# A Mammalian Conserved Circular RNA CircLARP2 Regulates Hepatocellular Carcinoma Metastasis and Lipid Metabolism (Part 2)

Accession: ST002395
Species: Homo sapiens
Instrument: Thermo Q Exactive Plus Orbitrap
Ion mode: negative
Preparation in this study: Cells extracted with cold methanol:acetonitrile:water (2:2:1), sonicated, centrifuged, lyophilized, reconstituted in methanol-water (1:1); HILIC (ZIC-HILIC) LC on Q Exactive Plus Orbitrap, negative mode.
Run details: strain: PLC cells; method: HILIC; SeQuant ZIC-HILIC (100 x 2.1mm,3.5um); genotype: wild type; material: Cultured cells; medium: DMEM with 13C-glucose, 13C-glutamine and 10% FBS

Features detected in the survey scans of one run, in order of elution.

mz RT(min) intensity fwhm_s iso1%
298.239 4.15 2.1e5 2 -
269.212 4.15 1.7e5 5 -
313.238 4.16 1.0e6 4 17
529.386 4.17 4.6e5 2 23
114.934 4.18 7.8e5 21 -
295.228 4.18 5.3e5 2 24
118.927 4.18 4.1e5 6 -
456.333 4.18 2.0e5 2 -
158.978 4.22 2.3e5 9 -
622.251 4.23 2.6e5 2 57
412.298 4.23 1.7e5 2 -
594.220 4.24 5.2e5 2 46
470.348 4.24 3.7e5 2 33
309.207 4.24 2.0e5 2 -
298.239 4.25 1.9e5 2 -
148.939 4.25 2.6e5 80 -
342.855 4.25 2.1e5 39 -
256.192 4.26 4.9e5 2 16
129.976 4.26 2.1e5 39 -
345.109 4.27 2.5e5 2 -
182.900 4.28 2.8e5 119 -
470.289 4.28 2.9e5 2 22
240.929 4.28 2.3e5 44 -
380.221 4.29 6.4e5 2 26
118.927 4.29 4.1e5 3 -
430.925 4.29 2.3e5 39 -
383.231 4.29 2.1e5 2 -
473.299 4.29 2.0e5 2 -
285.877 4.29 4.4e5 39 -
271.862 4.29 1.8e5 74 -
310.914 4.29 1.8e5 38 -
383.241 4.31 5.5e5 2 21
118.927 4.31 4.4e5 2 -
451.229 4.31 1.8e5 2 -
271.228 4.32 3.9e5 5 -
392.865 4.33 2.2e5 40 -
118.927 4.33 4.5e5 5 -
199.931 4.33 2.0e5 33 -
293.179 4.33 2.0e5 5 -
131.944 4.34 8.7e5 63 -
194.924 4.34 8.2e5 102 -
470.348 4.34 5.3e5 2 30
266.919 4.34 4.8e5 47 -
294.950 4.34 1.8e5 37 -
249.964 4.34 1.7e5 29 -
454.850 4.34 1.7e5 60 -
262.912 4.35 3.9e5 67 -
442.894 4.35 3.1e5 36 -
534.861 4.35 1.9e5 28 -
189.931 4.35 1.8e5 113 -
370.166 4.36 2.9e5 2 -
822.933 4.36 2.1e5 12 -
479.337 4.37 4.1e5 2 30
386.862 4.38 4.7e5 38 -
274.885 4.39 4.0e5 61 -
128.950 4.39 3.5e5 76 -
388.858 4.39 3.3e5 66 -
550.825 4.39 2.2e5 36 22
243.953 4.39 1.9e5 40 -
398.886 4.39 7.6e5 59 -
226.962 4.39 6.8e5 65 -
215.921 4.39 3.2e5 40 -
260.916 4.40 9.2e5 87 -
391.285 4.40 7.3e5 2 24
346.862 4.40 3.8e5 71 -
340.940 4.40 2.7e5 67 -
282.883 4.40 2.2e5 38 -
324.877 4.40 2.0e5 36 -
498.913 4.40 1.9e5 13 -
578.871 4.40 1.9e5 24 -
317.951 4.40 1.7e5 28 -
311.223 4.40 4.6e5 4 21
484.364 4.41 6.1e5 2 27
118.927 4.41 4.3e5 1 -
271.228 4.42 7.4e5 2 21
118.927 4.44 3.7e5 2 -
606.856 4.44 2.0e5 22 -
361.200 4.44 1.7e5 2 -
464.878 4.44 6.7e5 55 -
342.872 4.44 4.3e5 64 -
410.860 4.44 2.9e5 44 -
466.873 4.44 2.6e5 54 -
362.938 4.44 2.9e5 39 -
306.919 4.45 6.8e5 44 -
170.944 4.45 2.1e5 37 -
184.916 4.45 4.0e5 84 -
431.202 4.45 1.8e5 4 -
429.301 4.46 4.2e5 2 24
374.906 4.46 3.7e5 41 -
363.215 4.46 3.1e5 4 29
118.927 4.46 4.2e5 3 -
185.911 4.46 2.4e5 40 -
102.957 4.47 5.1e5 57 -
158.978 4.47 2.4e5 8 -
104.954 4.47 2.2e5 37 -
374.327 4.47 4.8e5 2 22
314.270 4.47 3.5e5 2 21
221.155 4.48 1.7e5 2 -
238.932 4.48 6.8e5 59 -
510.883 4.48 2.5e5 32 -
